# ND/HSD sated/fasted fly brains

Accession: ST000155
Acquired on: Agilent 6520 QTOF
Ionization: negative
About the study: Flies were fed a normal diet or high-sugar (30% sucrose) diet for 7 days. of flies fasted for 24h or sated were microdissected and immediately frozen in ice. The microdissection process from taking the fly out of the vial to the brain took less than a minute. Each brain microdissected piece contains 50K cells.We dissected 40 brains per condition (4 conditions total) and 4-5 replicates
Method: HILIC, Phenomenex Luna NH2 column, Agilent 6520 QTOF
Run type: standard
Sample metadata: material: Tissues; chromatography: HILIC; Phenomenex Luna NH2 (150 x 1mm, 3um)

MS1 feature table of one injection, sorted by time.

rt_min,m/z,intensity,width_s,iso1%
21.48,536.938,5.4e2,7,-
21.50,457.968,1.3e3,15,-
21.50,248.975,9.5e2,9,-
21.50,521.030,9.5e2,5,-
21.50,335.905,9.0e2,17,-
21.50,240.960,8.9e2,9,-
21.50,579.031,7.6e2,10,-
21.50,456.831,6.1e2,13,-
21.50,341.974,6.1e2,13,-
21.52,229.012,1.4e3,19,-
21.52,612.917,9.8e2,16,-
21.52,330.904,9.7e2,8,-
21.52,326.962,8.8e2,8,-
21.52,1034.990,8.2e2,162,-
21.52,468.929,7.7e2,14,-
21.52,380.990,7.6e2,12,-
21.52,390.867,6.1e2,6,-
21.52,397.862,5.4e2,9,-
21.53,286.962,1.5e3,9,-
21.53,259.020,1.3e3,13,-
21.53,272.885,9.2e2,6,-
21.53,475.026,7.5e2,9,-
21.53,395.870,5.9e2,7,-
21.53,196.905,5.9e2,6,-
21.55,270.881,1.1e3,31,-
21.55,354.853,8.5e2,11,-
21.57,450.946,1.0e3,22,-
21.57,534.812,5.9e2,6,-
21.60,580.910,8.6e2,6,-
21.60,152.933,6.5e2,7,-
21.60,1031.976,5.5e2,34,-
21.62,957.971,1.6e3,15,31
21.62,691.975,1.2e3,23,-
21.62,138.935,5.7e2,50,-
21.65,679.972,1.5e3,20,24
21.65,898.022,1.4e3,18,-
21.65,229.007,1.1e3,6,-
21.65,346.055,1.0e3,30,-
21.65,540.053,9.7e2,22,-
21.65,186.975,7.6e2,23,-
21.65,167.026,6.2e2,18,-
21.65,425.087,5.6e2,13,-
21.67,753.061,1.6e3,16,27
21.67,642.001,1.2e3,20,-
21.67,766.057,9.8e2,17,-
21.67,388.928,6.8e2,14,-
21.67,387.485,5.5e2,7,-
21.68,766.048,8.2e2,13,-
21.68,783.026,7.5e2,19,-
21.70,176.046,9.0e2,46,-
21.70,804.034,8.4e2,21,-
21.70,700.018,7.1e2,11,-
21.70,899.022,6.9e2,17,56
21.70,143.107,6.4e2,38,-
21.70,485.973,5.7e2,5,-
21.72,348.495,1.3e3,18,-
21.72,753.562,1.1e3,15,-
21.72,290.969,1.1e3,10,-
21.72,857.997,7.0e2,20,-
21.72,663.985,6.1e2,16,-
21.75,272.956,1.8e3,15,-
21.75,697.994,1.2e3,21,-
21.75,691.981,1.0e3,16,-
21.75,118.024,9.0e2,16,-
21.75,450.951,7.7e2,14,-
21.75,840.039,6.7e2,12,-
21.75,388.934,6.1e2,13,-
21.75,842.026,5.9e2,16,-
21.77,214.995,1.5e3,6,-
21.77,309.665,1.1e3,18,-
21.77,406.940,9.9e2,7,-
21.77,746.073,9.6e2,14,-
21.77,623.026,8.6e2,13,-
21.77,158.926,7.5e2,19,-
21.77,706.994,5.6e2,48,-
21.78,73.030,1.5e3,17,-
21.78,972.055,1.0e3,13,38
21.78,658.981,7.4e2,20,-
21.78,391.214,6.2e2,10,-
21.78,421.001,5.4e2,6,-
21.80,150.935,1.4e3,16,-
21.80,213.002,1.1e3,12,-
21.80,504.927,9.6e2,19,-
21.80,695.932,8.9e2,20,-
21.82,210.999,1.3e3,16,-
21.83,503.930,1.1e3,21,-
21.83,152.930,1.0e3,28,-
21.83,339.491,9.6e2,19,-
21.83,580.905,8.1e2,19,-
21.83,248.973,7.9e2,9,-
21.83,953.991,7.7e2,21,-
21.85,296.996,1.2e3,12,-
21.85,155.999,8.1e2,17,-
21.85,67.020,5.9e2,11,-
21.85,120.039,5.8e2,12,-
21.87,370.529,1.5e3,9,-
21.87,270.877,1.1e3,11,-
21.87,397.052,8.3e2,5,-
21.87,59.015,7.9e2,35,-
21.87,214.993,7.5e2,15,-
21.87,950.038,6.4e2,8,-
21.88,378.011,1.1e3,5,-
21.88,952.010,7.1e2,8,-
21.88,1031.973,6.1e2,9,-
21.90,186.982,1.6e3,8,-
21.90,301.012,1.1e3,18,-
21.90,354.852,8.9e2,28,-
21.90,968.005,8.6e2,24,-
21.90,196.037,7.8e2,10,-
21.90,179.027,6.3e2,8,-
21.92,174.008,1.4e3,13,-
21.92,367.940,1.1e3,9,-
21.92,378.898,9.0e2,17,-
21.92,176.046,7.5e2,11,-
21.92,384.005,7.4e2,12,-
21.93,392.959,1.6e3,8,-
21.93,287.963,9.4e2,15,-
21.93,341.940,8.4e2,6,-
21.93,598.817,6.6e2,8,-
21.93,462.979,5.8e2,5,-
21.95,538.851,1.2e3,8,-
21.97,520.842,1.6e3,10,-
21.97,300.919,1.2e3,12,-
21.97,443.908,1.2e3,10,-
21.97,368.934,7.4e2,13,-
21.98,522.887,1.7e3,16,34
21.98,365.939,1.4e3,10,-
21.98,574.869,9.4e2,9,47
21.98,371.148,9.1e2,8,-
21.98,446.911,8.8e2,13,-
21.98,289.029,7.8e2,12,-
22.00,364.910,1.6e3,7,-
22.00,314.955,6.9e2,9,-
22.00,414.984,5.9e2,10,-
22.00,196.900,5.7e2,6,-
22.02,532.869,1.3e3,8,-
22.02,293.012,9.2e2,17,-
22.02,252.922,8.9e2,7,-
22.02,208.069,6.7e2,23,-
22.02,498.892,6.4e2,18,-
22.02,297.000,5.7e2,7,-
22.02,133.011,5.5e2,16,-
22.03,445.912,9.6e2,13,-
22.03,436.924,8.8e2,5,-
22.05,490.911,1.7e3,7,-
22.05,691.972,1.0e3,12,-
22.05,807.990,6.1e2,41,-
22.05,175.950,5.8e2,15,-
22.07,479.065,1.6e3,6,-
22.07,477.074,1.1e3,13,-
22.08,311.023,1.3e3,9,-
22.08,574.875,8.9e2,10,-
22.08,498.885,6.2e2,20,-
22.08,173.112,5.5e2,6,-
22.10,252.925,1.0e3,12,-
22.10,171.139,7.8e2,74,-
22.10,497.896,7.4e2,16,-
22.10,398.868,7.3e2,11,-
22.10,316.970,7.2e2,7,-
22.10,249.020,5.5e2,9,-
22.12,414.870,9.4e2,10,-
22.12,259.023,6.6e2,13,-
22.12,291.086,6.1e2,17,-
22.13,534.807,1.1e3,11,42
22.13,208.935,1.1e3,8,-
22.13,312.976,9.9e2,20,-
22.13,272.879,8.5e2,11,-
22.13,259.019,7.3e2,8,-
22.15,194.905,1.5e3,17,-
22.15,372.865,1.1e3,11,-
22.15,173.078,1.0e3,15,-
22.15,476.840,1.0e3,7,-
22.15,114.926,9.8e2,26,-
22.15,186.981,8.6e2,6,-
22.15,194.937,8.3e2,8,-
22.15,141.018,7.4e2,11,-
22.15,456.834,7.4e2,6,-
22.15,550.765,6.3e2,8,-
22.17,270.881,1.3e3,21,-
22.17,521.982,1.0e3,35,-
22.17,473.843,7.7e2,8,-
22.17,578.815,6.2e2,15,-
22.18,398.861,7.8e2,9,-
22.18,235.914,6.0e2,11,-
22.20,255.233,1.0e3,58,-
22.23,288.906,8.2e2,10,-
22.23,486.873,6.5e2,12,-
22.23,283.264,6.4e2,40,-
22.25,361.036,8.9e2,13,-
22.25,212.912,8.2e2,39,-
22.25,316.961,5.5e2,8,-
22.27,418.895,1.7e3,7,-
22.27,382.897,1.5e3,20,37
22.27,228.944,1.3e3,8,-
22.27,270.941,7.6e2,12,-
22.27,360.888,5.5e2,12,-
22.27,236.913,5.4e2,11,-
22.28,278.936,1.6e3,10,27
22.28,504.883,1.2e3,14,-
22.28,157.938,9.8e2,19,-
